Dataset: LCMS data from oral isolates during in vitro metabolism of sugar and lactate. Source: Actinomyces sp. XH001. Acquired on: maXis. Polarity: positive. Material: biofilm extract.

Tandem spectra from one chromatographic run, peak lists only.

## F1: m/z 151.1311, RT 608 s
strong (>30%): 134.096 135.104 151.131
medium (5-30%): 120.081 136.107
weak (<5%): 106.065 107.073 118.063 121.087 122.096 132.005

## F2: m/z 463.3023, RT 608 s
strong (>30%): 463.302
medium (5-30%): 132.987 160.922 171.057 182.895 199.093 286.306 302.162 307.345 334.899 350.270 374.830 377.195 400.333 401.823 421.303 422.496 425.985

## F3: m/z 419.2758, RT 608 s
strong (>30%): 419.276
medium (5-30%): 107.966 130.064 134.996 142.053 155.074 183.852 184.076 193.122 222.190 239.129 247.930 270.934 273.910 275.073 293.142 315.946 355.861

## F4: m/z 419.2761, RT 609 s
strong (>30%): 419.276
medium (5-30%): 101.945 149.025 169.934 226.869 241.207 250.053 253.111 265.199 282.905 300.910 315.242 317.951 349.180 355.140 363.132 395.220 417.337

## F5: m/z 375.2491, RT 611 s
strong (>30%): 375.250
medium (5-30%): 125.990 172.066 198.976 202.977 259.141 260.838 262.180 279.917 288.922 313.200 315.878 329.137 330.876 331.220 335.049 336.120 373.197

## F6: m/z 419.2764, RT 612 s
strong (>30%): 419.276
medium (5-30%): 135.003 264.269 334.048
weak (<5%): 107.972 147.117 198.225 216.944 220.931 250.900 285.909 293.135 348.377 358.132 377.079 379.906 417.296

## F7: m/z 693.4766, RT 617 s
strong (>30%): 693.473
medium (5-30%): 158.969 365.137 370.186 389.869 392.310 414.840 427.423 449.183 514.116 553.066 597.790 611.414 614.148 619.778 627.302 637.291 691.522

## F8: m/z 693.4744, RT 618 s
strong (>30%): 693.479
medium (5-30%): 135.004 184.070 268.942 311.898 365.898 379.902 382.895 455.104 473.816 504.889 534.195 558.895 567.111 631.781 651.781 663.115 691.423

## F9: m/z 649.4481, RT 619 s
strong (>30%): 649.448
medium (5-30%): 241.183 336.873 337.860 355.204 355.977 472.029 540.048 547.753 562.721 567.874 569.878 573.809 618.144 622.035 646.027 646.169 647.455

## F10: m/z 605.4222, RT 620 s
strong (>30%): 605.421
medium (5-30%): 184.065 237.117 327.234 336.935 371.155 373.952 385.176 389.799 408.179 450.733 532.825 541.205 557.399 559.450 586.121 602.441 603.487

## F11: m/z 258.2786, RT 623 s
strong (>30%): 194.960 195.152 197.925 240.130 258.278
medium (5-30%): 137.027 162.129 172.034 186.922 197.105 205.078 211.879 221.159 221.188 235.010 236.954 245.121

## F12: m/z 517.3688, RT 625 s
strong (>30%): 517.371
medium (5-30%): 135.005 181.005 206.934 283.069 309.953 394.904 434.314 440.160 460.439 464.955 474.977 476.132 477.170 499.951 515.105
weak (<5%): 288.928 499.791

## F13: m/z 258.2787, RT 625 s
strong (>30%): 258.279
medium (5-30%): 147.085 147.846 163.032 168.939 183.019 186.128 197.013 217.079 221.185 250.938 256.303

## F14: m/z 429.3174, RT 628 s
strong (>30%): 429.316
medium (5-30%): 147.126 195.998 214.917 268.192 317.008 322.316 323.207 343.236 366.305 368.052 370.940 380.961 383.081 407.219 412.853 421.482 426.317

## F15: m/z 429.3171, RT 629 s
strong (>30%): 429.318
medium (5-30%): 102.977 131.082 166.938 195.079 246.912 251.114 254.935 270.934 276.958 332.965 342.908 358.919 387.206 399.887 407.199 411.996 427.209

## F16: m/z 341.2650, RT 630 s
strong (>30%): 341.263
medium (5-30%): 101.950 158.967 184.071 184.944 208.101 213.205 220.180 233.858 247.128 278.932 281.294 289.071 294.124 295.190 318.082 331.202 339.185

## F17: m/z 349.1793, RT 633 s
strong (>30%): 349.178
medium (5-30%): 95.086 112.122 112.901 128.952 174.888 182.957 186.952 192.892 216.109 231.921 261.208 261.916 308.033 312.003 328.996 335.300 347.319

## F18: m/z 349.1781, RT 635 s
strong (>30%): 349.183
medium (5-30%): 117.069 129.989 182.960 184.078 193.130 220.934 232.115 236.973 281.908 283.126 286.178 304.237 309.210 331.318 336.161 343.137 347.181

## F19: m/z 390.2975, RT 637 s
strong (>30%): 390.297
medium (5-30%): 244.131 358.015 370.255 379.266
weak (<5%): 185.000 206.079 247.932 302.972 329.842 331.996 337.958 346.963 348.990 349.016 355.943 373.955 374.009

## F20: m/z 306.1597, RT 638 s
strong (>30%): 107.966 135.114 147.114 163.091 173.132 185.130 212.137 217.184 223.119 227.187 239.905 244.216 245.223 257.219 274.104 277.024 287.229 304.144

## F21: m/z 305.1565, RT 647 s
strong (>30%): 305.157
medium (5-30%): 121.016 150.897 179.106 220.931 245.217 283.116 287.239 293.121 303.252

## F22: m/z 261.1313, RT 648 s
strong (>30%): 261.130
medium (5-30%): 128.954 130.032 134.011 144.947 162.012 190.982 201.892 205.120 229.065 237.129 258.225 259.286
weak (<5%): 222.151 222.184 238.901 240.917 242.200

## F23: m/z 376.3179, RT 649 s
strong (>30%): 376.318
medium (5-30%): 143.881 184.065 226.962 235.960 240.920 241.897 242.898 265.270 272.909 293.848 311.897 313.203 337.147 340.304 356.195 364.202 365.856

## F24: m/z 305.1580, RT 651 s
strong (>30%): 305.155
medium (5-30%): 107.084 121.014 137.097 159.082 176.942 177.159 189.162 197.144 203.178 205.916 227.181 235.917 244.918 259.246 261.182 265.111 303.249

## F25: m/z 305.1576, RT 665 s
strong (>30%): 305.157
medium (5-30%): 124.034 134.998 170.108 184.887 204.892 229.979 250.884 283.119 286.215 302.878 303.182 303.228

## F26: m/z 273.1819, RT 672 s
strong (>30%): 230.218 273.179
medium (5-30%): 129.094 137.134 144.945 158.959 169.102 182.906 198.982 203.999 204.892 217.155 229.213 231.220 232.904 247.031 249.119 271.205

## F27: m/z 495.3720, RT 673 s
strong (>30%): 229.216 267.163 275.204 285.174 303.185 371.302 371.796 495.368
medium (5-30%): 248.187 260.202 276.203 304.189 362.286 371.415 380.304 380.805 381.307 392.317

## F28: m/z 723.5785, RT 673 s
strong (>30%): 374.303
medium (5-30%): 267.164 285.173 303.182 375.306 495.367
weak (<5%): 146.986 267.244 304.191 307.170 374.244 497.058 513.390 523.349 531.379 553.660 618.921 685.438

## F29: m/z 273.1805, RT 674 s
strong (>30%): 230.218 273.180
medium (5-30%): 110.106 112.128 143.974 160.138 172.050 173.153 177.120 188.151 200.103 211.213 212.209 229.214 231.219 247.230 249.238 250.207

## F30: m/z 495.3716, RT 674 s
strong (>30%): 267.163 285.172 303.182 304.186 371.298 371.800 380.307
medium (5-30%): 247.234 267.205 268.170 270.311 275.202 286.187 321.193 359.696 372.302 380.417 495.371

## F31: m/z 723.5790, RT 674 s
strong (>30%): 374.302
medium (5-30%): 135.003 174.986 251.180 268.182 273.178 285.179 286.183 303.183 375.307 376.313 495.372 496.373 498.376 500.483 513.367 575.287 686.277

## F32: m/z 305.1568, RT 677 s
strong (>30%): 305.156
medium (5-30%): 156.891 163.167 173.132 181.077 198.045 269.987 272.239 285.176 289.165 289.261 303.190

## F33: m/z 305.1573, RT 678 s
strong (>30%): 305.154
medium (5-30%): 121.014 125.058 131.085 133.100 147.112 165.125 188.154 191.184 213.842 244.215 263.196 267.205 276.875 285.223 287.236 303.162 303.231

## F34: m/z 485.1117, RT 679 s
strong (>30%): 485.111
medium (5-30%): 188.916 239.042 263.051 287.118 312.062 328.841 355.204 356.796 402.218 416.870 419.112 419.287 426.835 429.207 442.292 467.813 483.320

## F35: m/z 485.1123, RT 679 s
strong (>30%): 485.112
medium (5-30%): 226.000 245.146 262.919 278.271 332.957 351.866 366.809 371.259 374.294 400.066 440.353 482.542
weak (<5%): 365.168 464.998

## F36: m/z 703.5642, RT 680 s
strong (>30%): 184.073
medium (5-30%): 132.990 184.133 308.298 329.871 346.007 374.298 418.037 543.838 562.155 571.913 617.180 635.724 641.186 643.999 667.987 701.555 703.574

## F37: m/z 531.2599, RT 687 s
strong (>30%): 531.262
medium (5-30%): 319.107 320.113 375.171 378.174 431.233 432.238 444.833 467.994 487.294 500.222 515.254 516.266 517.234
weak (<5%): 210.962 393.884 484.795 488.360

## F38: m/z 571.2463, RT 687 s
strong (>30%): 531.261 532.265
medium (5-30%): 103.056 326.985 413.107 447.258 510.263 525.238 525.272 526.237 530.810 532.412 533.256 543.260 544.256 561.266 569.279 571.251

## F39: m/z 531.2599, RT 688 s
strong (>30%): 531.259
medium (5-30%): 173.081 263.045 264.871 278.889 319.105 347.797 375.165 487.300 488.302 490.284 515.240 524.260 529.321
weak (<5%): 243.149 321.108 421.172 432.234

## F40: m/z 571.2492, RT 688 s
strong (>30%): 531.259 532.261
medium (5-30%): 269.308 326.892 426.334 431.130 463.287 509.282 525.245 531.489 533.027 535.290 543.261 549.044 549.268 561.244 562.270 571.244

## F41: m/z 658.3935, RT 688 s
strong (>30%): 150.127 509.277
medium (5-30%): 104.103 292.716 327.223 453.216 480.886 487.292 510.279 528.758 531.256 532.244 568.282 582.330 601.196 615.272 616.179 617.170

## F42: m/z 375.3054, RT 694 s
strong (>30%): 220.898 272.985 296.268 305.261 319.215 331.213 349.116 350.277 352.882 373.274

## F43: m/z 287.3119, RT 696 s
strong (>30%): 123.081 145.101 160.915 161.102 165.169 167.139 188.913 258.212 268.304 285.266 285.300 287.313
medium (5-30%): 141.887 261.095 267.108

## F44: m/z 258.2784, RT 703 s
strong (>30%): 204.155 213.950 258.278
medium (5-30%): 145.014 158.929 173.133 187.077 236.997 243.096 245.105 245.127 256.265

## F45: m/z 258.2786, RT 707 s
strong (>30%): 258.279
medium (5-30%): 134.050 145.898 170.051 214.865 215.951 218.950 224.158 251.013 256.265 256.303

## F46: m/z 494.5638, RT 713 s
strong (>30%): 494.564
medium (5-30%): 107.968 132.992 168.999 169.095 184.992 214.116 243.289 270.315 288.918 290.941 309.071 352.946 429.194 441.343 446.993 454.512 478.493

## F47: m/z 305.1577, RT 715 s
strong (>30%): 305.157
medium (5-30%): 121.097 171.140 222.950 228.846 238.910 240.877 262.925 277.899 289.216 303.152 303.227

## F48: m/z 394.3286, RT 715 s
strong (>30%): 394.326
medium (5-30%): 165.000 177.035 184.889 204.984 292.189 307.897 308.826 310.949 329.997 339.992 350.956 354.282 358.019 360.010 366.919 372.279 392.241

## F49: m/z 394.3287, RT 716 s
strong (>30%): 394.328
medium (5-30%): 184.073 187.151 193.864 203.107 238.913 264.266 306.934 333.851 333.957 391.329 392.290
weak (<5%): 332.130 337.326 351.299 373.977 375.832 377.180

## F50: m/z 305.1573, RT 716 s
strong (>30%): 305.157
medium (5-30%): 119.084 136.934 145.017 175.146 204.144 277.183 281.134 303.138

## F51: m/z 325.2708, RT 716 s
strong (>30%): 325.271
medium (5-30%): 139.050 233.071 259.872 282.286 285.283 286.308 286.977 303.290 305.134 311.292 323.275 323.325
weak (<5%): 277.081

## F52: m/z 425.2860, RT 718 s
strong (>30%): 425.287
medium (5-30%): 218.939 220.875 240.241 270.976 288.912 301.138 314.207 382.988 387.362 423.175 423.786
weak (<5%): 145.101 254.205 304.275 370.883 399.887 417.321

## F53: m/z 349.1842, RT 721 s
strong (>30%): 349.180
medium (5-30%): 140.948 150.132 186.938 219.169 305.134 307.202 309.211 315.387 318.743 325.178 328.232 344.879 347.219 347.295

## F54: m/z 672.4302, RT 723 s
strong (>30%): 672.432
medium (5-30%): 192.939 265.157 283.153 286.319 289.968 304.918 322.191 338.193 388.880 408.883 417.097 524.971 535.871 600.109 645.117 669.451 670.448

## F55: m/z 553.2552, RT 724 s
strong (>30%): 264.266 518.497 536.504 553.256
medium (5-30%): 158.962 206.926 265.268 266.997 272.252 282.273 301.204 308.889 325.996 420.204 506.496 519.485 537.505 550.621

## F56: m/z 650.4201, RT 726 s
strong (>30%): 650.419
medium (5-30%): 122.102 153.088 226.950 252.874 262.886 264.273 282.212 288.915 346.930 380.895 385.235 519.731 632.631 632.682 633.653 647.399 648.414

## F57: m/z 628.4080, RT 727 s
strong (>30%): 628.407
medium (5-30%): 133.063 244.056 287.202 288.928 309.190 320.205 387.198 392.246 426.934 458.945 527.382 535.755 581.188 617.407 625.016 626.042 626.435

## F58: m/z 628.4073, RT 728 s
strong (>30%): 628.406
medium (5-30%): 272.925 276.875 286.313 309.186 348.860 462.932 489.892 492.879 561.721 583.383 618.481
weak (<5%): 135.003 232.919 481.004 541.742 625.419 626.076

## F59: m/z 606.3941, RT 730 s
strong (>30%): 606.393
medium (5-30%): 184.892 347.182 591.743 603.401
weak (<5%): 107.969 171.101 199.131 200.952 222.077 262.948 304.953 369.302 446.766 561.287 589.875 604.425 604.529

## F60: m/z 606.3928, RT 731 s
strong (>30%): 606.391
medium (5-30%): 200.952 284.299 287.968 288.834 341.167 412.921 504.822 505.309 577.045 582.071 603.437 604.348 604.441 604.487
weak (<5%): 442.720 509.276 604.534

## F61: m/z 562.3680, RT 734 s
strong (>30%): 562.368
medium (5-30%): 220.937 226.956 326.974
weak (<5%): 128.952 322.245 439.735 450.285 494.966 496.273 502.995 503.280 506.930 509.119 559.883 560.261 560.415 560.533

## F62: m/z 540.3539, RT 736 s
strong (>30%): 540.355
medium (5-30%): 98.928 135.003 144.115 158.963 200.943 258.276 270.969 329.191 422.255 465.359 492.543 499.262 507.482 536.106 537.606 537.835 538.394

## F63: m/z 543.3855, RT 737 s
strong (>30%): 540.356 540.855 541.360
medium (5-30%): 185.114 186.887 186.960 250.122 268.303 270.986 321.913 340.899 372.045 382.268 396.828 505.234 526.833 541.860 543.390

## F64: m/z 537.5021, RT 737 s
strong (>30%): 226.947 251.048 264.271 282.279 283.290 284.282 285.243 314.995 317.004 321.952 337.849 410.749 410.801 443.394 455.116 499.337 515.349 519.505

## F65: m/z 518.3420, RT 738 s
strong (>30%): 518.342
medium (5-30%): 135.003 166.093 263.193 384.856 406.255 443.247 444.883 484.121 497.324 507.845 508.863 513.151 515.391 516.390
weak (<5%): 309.193 312.967 381.288

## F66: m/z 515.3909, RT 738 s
strong (>30%): 515.393
medium (5-30%): 158.959 259.214 266.981 292.178 351.075 362.866 380.954 430.085 469.062 477.740 488.228 507.360 507.854 508.298 512.294 512.466 512.822

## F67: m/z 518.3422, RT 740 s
strong (>30%): 518.341
medium (5-30%): 515.360 515.392
weak (<5%): 133.088 135.089 244.843 246.984 270.308 299.018 308.875 329.195 374.198 380.822 426.317 456.965 515.832 516.365 516.390

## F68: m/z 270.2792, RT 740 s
strong (>30%): 270.280
medium (5-30%): 135.012 155.091 163.149 256.116

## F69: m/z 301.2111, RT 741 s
strong (>30%): 258.250 301.211
medium (5-30%): 187.115 202.189 240.241 244.261 256.230 257.241 258.939 259.246 261.205 266.234 268.205 275.255 276.257 277.254 299.239 299.304

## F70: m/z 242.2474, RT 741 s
strong (>30%): 242.247
medium (5-30%): 139.113 154.972 160.945 181.158 204.144 204.175 224.245 240.148 240.194
weak (<5%): 141.937

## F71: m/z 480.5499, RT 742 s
strong (>30%): 480.550
medium (5-30%): 134.999 242.287 256.283 257.251 266.227 285.283 301.208 322.059 353.260 381.327 396.000 423.298 424.150 436.211 441.301 475.971 478.537

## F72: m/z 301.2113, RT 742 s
strong (>30%): 301.210
medium (5-30%): 148.935 159.077 184.888 216.929 240.114 240.233 243.152 252.868 257.252 258.247 259.246 276.266 276.935 283.186 284.259 285.166 299.352

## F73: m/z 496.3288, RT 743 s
strong (>30%): 494.566 496.326
weak (<5%): 209.113 217.110 223.140 265.799 269.125 273.179 295.190 351.713 359.859 366.264 374.233 414.836 453.339 483.482 493.319 494.457

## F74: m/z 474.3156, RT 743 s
strong (>30%): 474.316
medium (5-30%): 135.008 200.952 221.129 224.937 233.208 270.979 278.889 336.930 345.889 429.755 432.185 471.292 471.336 471.365 472.288 472.368 472.504
